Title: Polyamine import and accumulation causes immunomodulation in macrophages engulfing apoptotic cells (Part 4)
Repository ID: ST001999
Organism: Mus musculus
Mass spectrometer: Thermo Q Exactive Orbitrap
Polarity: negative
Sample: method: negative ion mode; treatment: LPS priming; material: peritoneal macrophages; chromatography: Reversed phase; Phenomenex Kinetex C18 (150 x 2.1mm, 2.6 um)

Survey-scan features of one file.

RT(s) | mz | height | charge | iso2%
226 | 202.987 | 8.8e5 | - | -
226 | 212.834 | 8.8e5 | - | -
226 | 235.973 | 6.3e5 | - | -
226 | 236.971 | 5.1e5 | - | -
226 | 299.006 | 5.1e5 | - | -
226 | 136.862 | 3.6e5 | - | -
226 | 201.025 | 3.6e5 | - | -
226 | 156.990 | 1.9e5 | - | -
226 | 284.990 | 1.7e5 | - | -
226 | 180.956 | 1.7e5 | - | -
226 | 171.957 | 1.6e5 | - | -
226 | 169.833 | 1.2e6 | - | -
226 | 167.836 | 9.1e5 | - | -
226 | 223.798 | 8.8e5 | - | -
226 | 221.800 | 5.7e5 | - | -
226 | 171.830 | 5.4e5 | - | -
226 | 203.868 | 5.3e5 | - | -
226 | 119.033 | 5.0e5 | 1 | -
226 | 147.945 | 4.9e5 | - | -
226 | 205.866 | 4.6e5 | - | -
226 | 225.795 | 4.4e5 | - | -
226 | 149.943 | 2.1e5 | - | -
227 | 114.935 | 6.4e6 | 1 | 46
227 | 160.867 | 1.3e6 | - | -
227 | 96.959 | 1.2e6 | - | -
227 | 158.870 | 1.2e6 | - | -
227 | 118.923 | 9.0e5 | - | -
227 | 158.911 | 4.3e5 | - | -
227 | 162.865 | 4.1e5 | - | -
227 | 160.910 | 4.1e5 | - | -
227 | 278.870 | 2.7e5 | - | -
227 | 174.953 | 1.9e5 | - | -
227 | 106.040 | 4.5e6 | - | -
227 | 122.968 | 1.6e6 | - | -
227 | 276.874 | 8.5e5 | - | -
227 | 176.948 | 2.7e5 | - | -
227 | 277.874 | 1.9e5 | - | -
227 | 180.940 | 1.6e5 | - | -
228 | 155.000 | 9.2e5 | 1 | 12
228 | 98.970 | 3.9e5 | - | -
228 | 238.911 | 3.3e5 | - | -
228 | 236.915 | 2.2e5 | - | -
228 | 178.944 | 2.1e5 | - | -
228 | 292.899 | 1.8e5 | - | -
228 | 106.040 | 5.0e6 | - | -
228 | 162.892 | 3.6e5 | - | -
228 | 160.891 | 2.4e5 | - | -
228 | 159.893 | 2.2e5 | - | -
228 | 156.894 | 2.1e5 | - | -
228 | 96.975 | 1.9e5 | - | -
229 | 239.077 | 2.3e5 | - | -
230 | 78.958 | 2.6e5 | - | -
231 | 116.927 | 5.7e6 | - | -
231 | 82.028 | 1.2e6 | - | -
232 | 134.893 | 4.1e6 | - | -
232 | 96.968 | 1.7e6 | - | -
232 | 99.005 | 1.7e5 | - | -
232 | 221.121 | 1.6e5 | - | -
232 | 65.013 | 1.3e6 | - | -
233 | 107.035 | 6.5e5 | - | -
233 | 124.050 | 8.9e5 | - | -
233 | 91.029 | 2.0e6 | - | -
234 | 134.893 | 4.6e6 | - | -
234 | 176.935 | 3.3e5 | - | -
236 | 137.890 | 1.9e5 | - | -
236 | 106.040 | 5.9e6 | - | -
236 | 91.029 | 2.2e6 | 1 | 4
236 | 134.893 | 5.3e6 | - | -
236 | 112.984 | 1.9e6 | - | -
236 | 94.979 | 1.8e6 | - | -
236 | 123.055 | 6.4e5 | - | -
236 | 105.044 | 4.8e5 | - | -
236 | 131.035 | 1.9e5 | - | -
237 | 116.933 | 3.9e5 | - | -
237 | 109.039 | 2.2e6 | - | -
237 | 82.028 | 1.5e6 | 1 | -
237 | 135.893 | 6.1e5 | 1 | -
237 | 132.899 | 2.6e5 | - | -
237 | 136.890 | 1.8e6 | - | -
237 | 195.905 | 2.4e5 | - | -
238 | 194.905 | 1.6e6 | - | -
239 | 115.005 | 4.2e5 | - | -
239 | 106.040 | 5.7e6 | - | -
239 | 82.028 | 1.4e6 | - | -
239 | 82.039 | 6.4e5 | - | -
239 | 294.831 | 2.0e5 | - | -
241 | 116.927 | 6.3e6 | - | -
241 | 216.853 | 3.7e5 | - | -
242 | 72.008 | 7.6e5 | - | -
243 | 109.039 | 2.4e6 | 1 | -
243 | 103.013 | 1.7e6 | - | -
243 | 82.028 | 1.4e6 | - | -
243 | 87.007 | 4.4e5 | - | -
244 | 109.039 | 2.4e6 | - | -
244 | 87.007 | 4.5e5 | - | -
247 | 103.013 | 1.7e6 | - | -
247 | 68.013 | 1.0e6 | - | -
247 | 121.039 | 1.9e5 | - | -
249 | 82.028 | 9.8e5 | - | -
249 | 91.029 | 1.4e6 | - | -
252 | 103.013 | 1.6e6 | - | -
252 | 94.979 | 1.6e6 | - | -
253 | 106.040 | 1.5e6 | - | -
258 | 103.013 | 1.8e6 | - | -
261 | 112.984 | 2.0e6 | - | -
261 | 103.013 | 1.8e6 | - | -
261 | 75.007 | 3.9e5 | - | -
264 | 109.039 | 1.0e6 | - | -
272 | 109.039 | 9.5e5 | - | -
273 | 72.008 | 5.0e5 | - | -
276 | 103.013 | 1.7e6 | - | -
276 | 112.984 | 1.6e6 | - | -
279 | 103.013 | 1.7e6 | - | -
281 | 112.984 | 1.5e6 | - | -
281 | 72.008 | 4.8e5 | - | -
284 | 112.984 | 1.6e6 | - | -
285 | 109.039 | 9.1e5 | - | -
286 | 103.013 | 1.7e6 | - | -
286 | 72.008 | 5.0e5 | - | -
287 | 112.984 | 1.5e6 | - | -
287 | 109.039 | 9.0e5 | - | -
288 | 155.000 | 3.7e5 | - | -
295 | 112.984 | 1.5e6 | - | -
296 | 68.013 | 6.6e5 | - | -
